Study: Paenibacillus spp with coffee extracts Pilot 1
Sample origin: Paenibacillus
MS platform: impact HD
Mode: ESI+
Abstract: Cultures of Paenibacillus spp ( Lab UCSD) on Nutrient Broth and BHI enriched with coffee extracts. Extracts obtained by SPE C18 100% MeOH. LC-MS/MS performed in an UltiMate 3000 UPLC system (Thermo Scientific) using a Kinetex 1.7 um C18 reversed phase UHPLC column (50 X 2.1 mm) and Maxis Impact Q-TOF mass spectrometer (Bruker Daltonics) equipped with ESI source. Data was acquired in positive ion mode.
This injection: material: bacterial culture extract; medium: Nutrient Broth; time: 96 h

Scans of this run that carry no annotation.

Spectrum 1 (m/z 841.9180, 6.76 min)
(215.122, 2)  (438.280, 3)  (467.303, 2)  (758.538, 3)  (797.784, 4)  (808.548, 2)  (816.060, 2)  (822.238, 10)  (822.570, 18)  (822.900, 12)  (823.243, 4)  (825.824, 4)  (826.070, 4)  (838.308, 2)  (839.031, 3)  (840.085, 12)  (840.335, 17)  (841.917, 100)

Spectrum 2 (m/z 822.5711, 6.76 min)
(117.056, 5)  (162.880, 3)  (175.107, 3)  (186.971, 4)  (228.964, 4)  (268.986, 3)  (409.261, 3)  (438.281, 4)  (467.295, 3)  (519.253, 3)  (554.873, 3)  (612.412, 5)  (641.431, 3)  (685.429, 4)  (699.979, 3)  (820.057, 5)  (820.549, 3)  (822.569, 100)

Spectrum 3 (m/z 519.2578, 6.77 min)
(104.956, 6)  (109.068, 2)  (123.083, 5)  (184.864, 12)  (186.970, 2)  (188.942, 1)  (284.800, 1)  (305.114, 2)  (361.178, 1)  (378.330, 2)  (417.240, 1)  (444.379, 6)  (445.391, 2)  (446.391, 3)  (517.250, 1)  (517.373, 1)  (517.467, 6)  (519.258, 100)

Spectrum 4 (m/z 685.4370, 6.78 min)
(176.041, 1)  (184.863, 1)  (185.863, 1)  (186.966, 1)  (266.875, 1)  (346.782, 1)  (421.131, 1)  (519.258, 7)  (520.250, 1)  (685.437, 100)

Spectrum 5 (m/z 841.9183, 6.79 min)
(117.057, 3)  (447.285, 3)  (467.302, 4)  (737.498, 3)  (757.521, 4)  (798.034, 3)  (822.234, 10)  (822.573, 10)  (822.909, 10)  (823.242, 6)  (823.557, 3)  (825.576, 4)  (825.827, 6)  (826.078, 4)  (838.075, 3)  (840.086, 7)  (840.335, 14)  (841.917, 100)

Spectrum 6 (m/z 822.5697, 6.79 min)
(158.123, 3)  (184.864, 5)  (186.100, 4)  (186.975, 3)  (409.250, 4)  (438.278, 4)  (519.257, 2)  (525.352, 3)  (554.366, 3)  (612.404, 4)  (685.436, 5)  (686.445, 3)  (728.509, 4)  (758.026, 3)  (795.536, 3)  (808.791, 3)  (819.810, 3)  (822.571, 100)

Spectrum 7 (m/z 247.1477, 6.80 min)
(80.907, 5)  (83.020, 6)  (104.960, 4)  (107.024, 8)  (120.049, 8)  (124.055, 100)  (125.057, 9)  (148.058, 22)  (165.085, 9)  (184.863, 12)  (230.122, 4)

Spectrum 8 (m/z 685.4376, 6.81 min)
(184.863, 2)  (186.967, 1)  (188.945, 1)  (214.944, 1)  (228.962, 1)  (266.876, 1)  (268.978, 1)  (284.799, 1)  (346.791, 1)  (421.128, 1)  (519.257, 7)  (520.260, 2)  (685.437, 100)

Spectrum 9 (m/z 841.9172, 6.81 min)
(380.234, 2)  (670.962, 3)  (798.049, 6)  (798.297, 3)  (798.558, 2)  (822.238, 9)  (822.569, 12)  (822.908, 5)  (823.230, 4)  (823.305, 3)  (823.572, 4)  (825.825, 4)  (826.070, 6)  (826.322, 4)  (840.084, 8)  (840.142, 3)  (840.330, 16)  (841.918, 100)

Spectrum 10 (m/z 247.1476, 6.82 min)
(80.908, 5)  (83.021, 5)  (107.023, 4)  (120.048, 4)  (124.054, 100)  (125.058, 8)  (148.057, 29)  (165.084, 8)  (166.980, 4)  (184.865, 19)

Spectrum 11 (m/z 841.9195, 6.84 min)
(409.265, 3)  (467.301, 4)  (496.322, 4)  (797.783, 3)  (798.038, 3)  (822.234, 8)  (822.571, 13)  (822.907, 8)  (823.562, 4)  (823.809, 3)  (825.824, 4)  (826.075, 5)  (826.335, 4)  (826.571, 4)  (838.072, 3)  (840.084, 8)  (840.335, 21)  (841.918, 100)

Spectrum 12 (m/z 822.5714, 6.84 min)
(99.043, 2)  (117.057, 3)  (158.128, 2)  (409.257, 3)  (435.265, 2)  (438.282, 3)  (467.302, 5)  (467.809, 3)  (519.261, 6)  (525.345, 3)  (554.860, 3)  (685.441, 3)  (699.980, 3)  (786.543, 3)  (819.565, 3)  (820.306, 4)  (820.548, 3)  (822.571, 100)

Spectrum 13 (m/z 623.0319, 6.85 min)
(184.864, 8)  (287.933, 5)  (289.928, 7)  (291.923, 5)  (331.941, 19)  (351.947, 10)  (393.961, 23)  (413.973, 15)  (415.964, 12)  (455.983, 20)  (457.981, 5)  (475.991, 26)  (477.984, 37)  (478.987, 5)  (540.003, 100)  (541.004, 8)  (558.015, 33)  (623.031, 76)

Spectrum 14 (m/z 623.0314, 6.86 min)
(184.865, 7)  (269.921, 7)  (289.926, 8)  (311.932, 6)  (331.941, 10)  (351.951, 9)  (352.931, 6)  (393.961, 19)  (413.971, 18)  (415.962, 10)  (455.981, 19)  (457.977, 8)  (475.989, 18)  (477.984, 39)  (540.003, 100)  (541.004, 9)  (558.013, 34)  (623.031, 72)

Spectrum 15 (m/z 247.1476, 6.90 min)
(80.907, 5)  (83.020, 5)  (98.024, 4)  (107.025, 12)  (120.046, 5)  (124.054, 100)  (125.057, 7)  (148.058, 19)  (149.062, 3)  (165.086, 12)  (166.981, 4)  (184.863, 13)  (189.087, 4)

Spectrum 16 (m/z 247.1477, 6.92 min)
(107.024, 6)  (124.054, 100)  (125.056, 5)  (148.057, 31)  (165.087, 5)  (184.862, 10)

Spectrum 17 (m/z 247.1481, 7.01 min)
(83.022, 4)  (104.956, 6)  (107.023, 6)  (124.054, 100)  (125.058, 8)  (148.058, 22)  (154.045, 3)  (165.086, 9)  (184.863, 17)  (189.088, 5)

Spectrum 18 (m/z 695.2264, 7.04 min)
(104.957, 4)  (184.862, 9)  (186.975, 6)  (196.974, 4)  (214.950, 5)  (228.962, 9)  (254.967, 3)  (268.981, 4)  (346.773, 4)  (389.238, 5)  (409.253, 5)  (447.286, 4)  (467.798, 4)  (525.346, 3)  (583.897, 4)  (691.719, 4)  (693.434, 4)  (695.226, 100)

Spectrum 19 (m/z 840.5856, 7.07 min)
(467.304, 13)  (797.794, 17)  (798.038, 15)  (798.296, 13)  (822.233, 19)  (822.568, 20)  (822.915, 16)  (823.240, 15)  (823.310, 13)  (823.562, 11)  (825.574, 22)  (825.822, 25)  (826.072, 26)  (826.325, 21)  (836.816, 10)  (837.820, 10)  (838.567, 11)  (840.585, 100)

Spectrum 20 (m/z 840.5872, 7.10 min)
(380.236, 13)  (409.260, 17)  (438.281, 14)  (798.294, 16)  (822.244, 16)  (822.574, 24)  (822.905, 13)  (823.316, 13)  (823.556, 14)  (825.572, 15)  (825.813, 27)  (826.073, 30)  (826.321, 24)  (837.078, 13)  (837.560, 17)  (838.563, 15)  (838.809, 14)  (840.584, 100)

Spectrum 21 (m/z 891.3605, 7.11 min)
(184.864, 2)  (415.135, 6)  (499.197, 2)  (825.832, 2)  (834.802, 2)  (841.585, 12)  (841.918, 13)  (842.250, 11)  (842.585, 5)  (842.915, 3)  (849.063, 2)  (849.238, 2)  (854.846, 1)  (861.269, 2)  (861.599, 1)  (887.862, 2)  (888.124, 2)  (891.361, 100)

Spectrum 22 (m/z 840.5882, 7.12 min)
(447.300, 13)  (525.346, 25)  (797.536, 17)  (797.792, 24)  (798.286, 13)  (822.235, 20)  (822.575, 21)  (822.904, 15)  (823.554, 15)  (825.570, 18)  (825.818, 18)  (826.071, 27)  (826.324, 17)  (837.081, 14)  (837.816, 20)  (838.066, 27)  (838.315, 27)  (840.585, 100)

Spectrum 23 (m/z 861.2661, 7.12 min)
(823.559, 10)  (825.824, 9)  (826.068, 8)  (826.318, 5)  (840.332, 11)  (840.581, 13)  (840.825, 8)  (841.078, 6)  (841.582, 49)  (841.919, 63)  (842.249, 24)  (842.581, 10)  (842.918, 9)  (856.932, 6)  (857.271, 7)  (857.599, 8)  (859.577, 11)  (861.263, 100)

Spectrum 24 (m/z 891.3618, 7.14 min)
(184.864, 1)  (415.136, 7)  (416.137, 2)  (499.197, 1)  (841.584, 5)  (841.918, 11)  (842.251, 6)  (842.585, 3)  (842.914, 2)  (843.263, 1)  (845.321, 1)  (849.248, 1)  (851.589, 1)  (860.931, 2)  (861.276, 2)  (861.597, 1)  (862.285, 1)  (891.361, 100)

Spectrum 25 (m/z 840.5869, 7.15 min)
(554.367, 15)  (797.544, 17)  (797.789, 17)  (798.037, 24)  (798.296, 12)  (822.237, 25)  (822.903, 19)  (823.059, 15)  (823.566, 12)  (825.579, 24)  (825.825, 38)  (826.078, 28)  (837.569, 17)  (837.814, 14)  (838.081, 17)  (838.318, 18)  (838.567, 13)  (840.585, 100)

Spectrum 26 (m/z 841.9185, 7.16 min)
(467.306, 2)  (493.319, 2)  (554.367, 2)  (797.790, 3)  (798.045, 3)  (798.301, 3)  (822.562, 2)  (822.900, 2)  (823.566, 2)  (825.573, 2)  (825.823, 7)  (826.075, 7)  (826.326, 4)  (826.579, 2)  (838.314, 2)  (840.084, 10)  (840.337, 27)  (841.919, 100)

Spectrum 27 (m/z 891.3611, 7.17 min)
(228.961, 1)  (415.138, 6)  (826.067, 1)  (841.583, 11)  (841.917, 13)  (842.252, 9)  (842.585, 5)  (842.926, 2)  (848.817, 1)  (849.245, 1)  (849.330, 2)  (851.339, 1)  (855.097, 2)  (855.332, 1)  (860.934, 3)  (861.277, 1)  (861.609, 2)  (891.361, 100)

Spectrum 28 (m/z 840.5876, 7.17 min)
(447.288, 14)  (797.540, 20)  (797.802, 18)  (798.035, 17)  (798.290, 21)  (822.237, 14)  (822.570, 30)  (822.915, 16)  (823.558, 15)  (825.571, 19)  (825.831, 38)  (826.073, 40)  (826.327, 36)  (826.568, 28)  (837.573, 23)  (838.058, 19)  (839.056, 15)  (840.578, 100)

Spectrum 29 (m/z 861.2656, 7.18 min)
(812.554, 7)  (823.558, 8)  (825.567, 9)  (825.827, 13)  (826.074, 9)  (826.573, 8)  (840.087, 8)  (840.338, 12)  (840.585, 13)  (840.836, 14)  (841.083, 9)  (841.583, 42)  (841.917, 68)  (842.255, 32)  (842.584, 23)  (857.607, 7)  (859.586, 11)  (861.269, 100)

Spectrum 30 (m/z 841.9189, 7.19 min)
(409.258, 2)  (438.281, 3)  (438.786, 2)  (583.893, 2)  (797.787, 3)  (798.036, 2)  (801.288, 2)  (822.233, 2)  (823.554, 2)  (823.806, 1)  (825.570, 3)  (825.826, 4)  (826.073, 4)  (826.327, 3)  (826.570, 2)  (840.085, 9)  (840.336, 18)  (841.919, 100)

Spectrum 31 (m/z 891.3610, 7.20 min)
(415.136, 3)  (825.828, 3)  (826.072, 2)  (826.322, 2)  (840.591, 3)  (841.583, 16)  (841.920, 17)  (842.250, 16)  (842.589, 7)  (842.924, 5)  (848.903, 2)  (849.333, 2)  (854.843, 2)  (860.930, 3)  (861.265, 6)  (861.590, 4)  (871.086, 2)  (891.362, 100)

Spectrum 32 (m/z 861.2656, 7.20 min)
(583.889, 6)  (797.799, 8)  (823.805, 9)  (825.579, 8)  (825.816, 12)  (826.073, 10)  (826.329, 7)  (840.082, 6)  (840.345, 10)  (840.580, 15)  (840.833, 15)  (841.584, 55)  (841.921, 66)  (842.252, 45)  (842.584, 24)  (857.589, 7)  (859.577, 7)  (861.267, 100)

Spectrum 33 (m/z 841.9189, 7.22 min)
(467.305, 2)  (496.326, 2)  (525.344, 4)  (797.794, 3)  (798.039, 2)  (798.295, 2)  (822.575, 2)  (823.555, 2)  (825.571, 3)  (825.823, 4)  (826.072, 7)  (826.323, 4)  (826.577, 3)  (838.319, 3)  (838.560, 2)  (840.081, 12)  (840.334, 23)  (841.918, 100)

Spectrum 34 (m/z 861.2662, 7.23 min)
(823.564, 6)  (825.569, 9)  (825.821, 9)  (826.073, 12)  (826.328, 5)  (840.333, 17)  (840.581, 16)  (840.839, 9)  (841.089, 8)  (841.581, 44)  (841.915, 62)  (842.250, 37)  (842.582, 20)  (842.921, 7)  (843.261, 6)  (857.593, 8)  (859.575, 8)  (861.263, 100)

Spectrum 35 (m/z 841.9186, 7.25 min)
(467.303, 2)  (496.324, 2)  (699.981, 2)  (797.789, 2)  (798.042, 2)  (798.290, 3)  (822.238, 2)  (823.801, 2)  (824.058, 2)  (825.573, 3)  (825.822, 6)  (826.074, 5)  (826.328, 5)  (826.565, 2)  (839.552, 2)  (840.080, 12)  (840.332, 22)  (841.918, 100)

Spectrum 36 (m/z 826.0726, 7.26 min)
(409.259, 8)  (473.975, 8)  (779.529, 8)  (779.779, 7)  (786.535, 11)  (790.524, 7)  (822.238, 45)  (822.574, 92)  (822.903, 76)  (823.056, 19)  (823.240, 45)  (823.301, 21)  (823.561, 44)  (823.804, 29)  (823.898, 7)  (824.058, 17)  (824.307, 7)  (826.074, 100)

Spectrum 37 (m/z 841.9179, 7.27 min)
(186.099, 2)  (438.282, 2)  (467.301, 2)  (496.326, 3)  (525.354, 2)  (797.538, 2)  (797.785, 3)  (798.037, 3)  (822.569, 2)  (823.550, 2)  (825.566, 2)  (825.826, 4)  (826.071, 6)  (826.319, 4)  (826.572, 2)  (840.083, 11)  (840.332, 22)  (841.918, 100)

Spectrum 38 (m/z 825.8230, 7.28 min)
(184.865, 7)  (686.439, 15)  (779.533, 6)  (786.537, 7)  (786.766, 7)  (787.030, 9)  (822.238, 34)  (822.564, 65)  (822.902, 45)  (823.057, 10)  (823.244, 25)  (823.307, 25)  (823.557, 46)  (823.808, 23)  (823.901, 6)  (824.056, 16)  (824.316, 9)  (825.822, 100)

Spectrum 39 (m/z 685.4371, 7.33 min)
(104.956, 1)  (172.954, 1)  (184.864, 1)  (186.970, 1)  (228.965, 1)  (266.875, 1)  (268.984, 1)  (346.772, 1)  (519.258, 6)  (520.260, 2)  (685.437, 100)

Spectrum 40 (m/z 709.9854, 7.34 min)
(104.956, 11)  (184.863, 12)  (228.963, 24)  (495.264, 15)  (551.331, 26)  (607.388, 36)  (608.387, 10)  (663.457, 31)  (664.458, 12)  (694.973, 16)  (695.228, 55)  (695.478, 33)  (695.721, 13)  (706.486, 40)  (706.730, 24)  (706.976, 16)  (707.480, 14)  (709.984, 100)

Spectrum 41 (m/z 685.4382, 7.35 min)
(104.958, 1)  (176.040, 1)  (184.863, 1)  (186.968, 1)  (268.979, 1)  (284.798, 1)  (519.258, 5)  (520.262, 1)  (685.438, 100)

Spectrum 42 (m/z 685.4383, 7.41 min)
(104.954, 1)  (172.952, 1)  (184.864, 1)  (186.969, 1)  (268.984, 1)  (519.256, 4)  (520.263, 2)  (685.437, 100)

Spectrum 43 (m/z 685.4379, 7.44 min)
(104.955, 1)  (184.864, 1)  (186.970, 1)  (268.981, 1)  (519.258, 4)  (520.260, 2)  (685.438, 100)

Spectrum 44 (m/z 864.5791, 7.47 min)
(823.308, 5)  (825.568, 9)  (825.826, 13)  (826.074, 12)  (826.325, 9)  (840.338, 5)  (841.583, 44)  (841.917, 49)  (842.252, 36)  (842.583, 18)  (842.918, 12)  (860.591, 8)  (860.930, 67)  (861.264, 100)  (861.600, 67)  (861.935, 29)  (862.267, 21)  (862.602, 10)

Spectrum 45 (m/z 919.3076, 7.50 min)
(186.971, 12)  (834.546, 10)  (840.838, 13)  (841.582, 28)  (841.921, 30)  (842.260, 28)  (842.592, 15)  (856.592, 10)  (860.255, 15)  (860.591, 31)  (860.930, 85)  (861.268, 96)  (861.601, 97)  (861.936, 58)  (862.271, 17)  (862.596, 13)  (874.855, 10)  (919.308, 100)

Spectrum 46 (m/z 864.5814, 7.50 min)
(823.307, 6)  (825.818, 12)  (826.073, 13)  (826.331, 9)  (840.585, 6)  (840.843, 7)  (841.582, 42)  (841.919, 53)  (842.254, 45)  (842.589, 20)  (842.922, 11)  (860.595, 8)  (860.931, 54)  (861.267, 100)  (861.602, 69)  (861.934, 42)  (862.271, 21)  (862.602, 10)

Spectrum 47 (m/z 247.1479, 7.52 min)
(80.907, 5)  (83.021, 5)  (107.025, 16)  (124.054, 100)  (125.058, 4)  (148.058, 21)  (165.087, 10)  (166.980, 6)  (184.864, 8)

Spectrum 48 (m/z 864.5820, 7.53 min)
(823.310, 7)  (823.812, 6)  (825.568, 7)  (825.824, 13)  (826.075, 16)  (826.324, 9)  (841.586, 46)  (841.920, 57)  (842.252, 40)  (842.587, 21)  (842.926, 11)  (860.591, 10)  (860.932, 65)  (861.268, 100)  (861.601, 83)  (861.937, 42)  (862.268, 18)  (862.599, 11)

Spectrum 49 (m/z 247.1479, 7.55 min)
(107.025, 7)  (124.054, 100)  (125.056, 5)  (148.057, 24)  (165.084, 14)  (184.865, 4)

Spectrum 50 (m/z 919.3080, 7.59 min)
(228.964, 8)  (254.962, 10)  (825.833, 7)  (840.329, 9)  (841.585, 21)  (841.922, 38)  (842.253, 25)  (842.585, 8)  (856.598, 8)  (860.590, 27)  (860.933, 80)  (861.265, 100)  (861.598, 69)  (861.933, 31)  (862.269, 16)  (862.599, 10)  (874.596, 8)  (919.311, 88)

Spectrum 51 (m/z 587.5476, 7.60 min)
(104.955, 4)  (172.952, 1)  (175.007, 1)  (176.042, 1)  (176.984, 1)  (184.864, 3)  (186.971, 3)  (266.873, 1)  (268.979, 1)  (284.799, 1)  (339.141, 1)  (519.257, 12)  (520.264, 4)  (587.548, 100)

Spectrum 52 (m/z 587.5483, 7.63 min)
(90.937, 1)  (104.956, 4)  (128.920, 1)  (172.952, 2)  (176.037, 3)  (184.863, 5)  (186.969, 4)  (254.966, 1)  (266.875, 3)  (268.982, 1)  (302.848, 1)  (519.258, 13)  (520.260, 6)  (521.262, 2)  (585.515, 2)  (587.547, 100)

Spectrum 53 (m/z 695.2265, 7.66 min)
(186.099, 5)  (186.971, 17)  (228.965, 10)  (254.963, 7)  (268.981, 7)  (380.243, 7)  (409.263, 6)  (415.928, 5)  (438.281, 10)  (467.808, 6)  (496.322, 7)  (583.390, 8)  (612.422, 5)  (651.694, 4)  (673.703, 5)  (679.467, 4)  (693.457, 4)  (695.226, 100)

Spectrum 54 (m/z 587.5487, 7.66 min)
(104.958, 4)  (172.952, 2)  (175.006, 1)  (176.041, 3)  (176.984, 1)  (184.862, 5)  (185.865, 2)  (186.970, 6)  (228.971, 1)  (254.961, 2)  (434.969, 1)  (519.258, 18)  (520.259, 6)  (521.268, 2)  (585.515, 1)  (587.547, 100)

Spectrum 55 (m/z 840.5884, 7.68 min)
(409.262, 10)  (467.302, 12)  (496.325, 10)  (583.395, 10)  (801.542, 10)  (823.313, 9)  (825.574, 18)  (825.824, 24)  (826.070, 29)  (826.321, 21)  (826.568, 12)  (837.569, 16)  (837.816, 19)  (838.064, 11)  (838.320, 12)  (838.563, 15)  (838.818, 10)  (840.585, 100)

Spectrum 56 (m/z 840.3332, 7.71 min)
(496.325, 8)  (612.407, 7)  (686.445, 11)  (699.469, 8)  (801.791, 10)  (823.812, 7)  (825.571, 21)  (825.823, 21)  (826.072, 29)  (826.329, 18)  (826.574, 9)  (836.579, 11)  (837.561, 13)  (837.827, 17)  (838.066, 17)  (838.316, 17)  (838.569, 16)  (840.332, 100)

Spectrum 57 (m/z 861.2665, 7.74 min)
(496.319, 3)  (554.372, 3)  (823.552, 4)  (823.800, 4)  (825.825, 6)  (826.071, 7)  (826.322, 3)  (840.084, 6)  (840.329, 10)  (840.586, 16)  (840.837, 13)  (841.089, 4)  (841.584, 26)  (841.918, 30)  (842.255, 18)  (842.587, 12)  (842.917, 6)  (861.266, 100)

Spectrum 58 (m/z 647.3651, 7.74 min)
(104.956, 3)  (172.953, 2)  (184.865, 1)  (186.971, 3)  (266.875, 1)  (585.524, 1)  (608.421, 4)  (609.424, 1)  (647.365, 100)

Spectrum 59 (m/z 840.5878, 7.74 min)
(467.306, 8)  (496.324, 7)  (525.346, 8)  (554.362, 7)  (686.444, 7)  (687.443, 7)  (787.036, 6)  (825.570, 18)  (825.822, 34)  (826.076, 23)  (826.320, 20)  (826.570, 9)  (837.573, 11)  (837.817, 17)  (838.073, 11)  (838.312, 11)  (838.565, 14)  (840.582, 100)

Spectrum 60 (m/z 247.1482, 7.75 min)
(75.995, 4)  (83.019, 6)  (107.025, 10)  (124.054, 100)  (125.058, 6)  (148.058, 25)  (149.059, 3)  (165.087, 6)
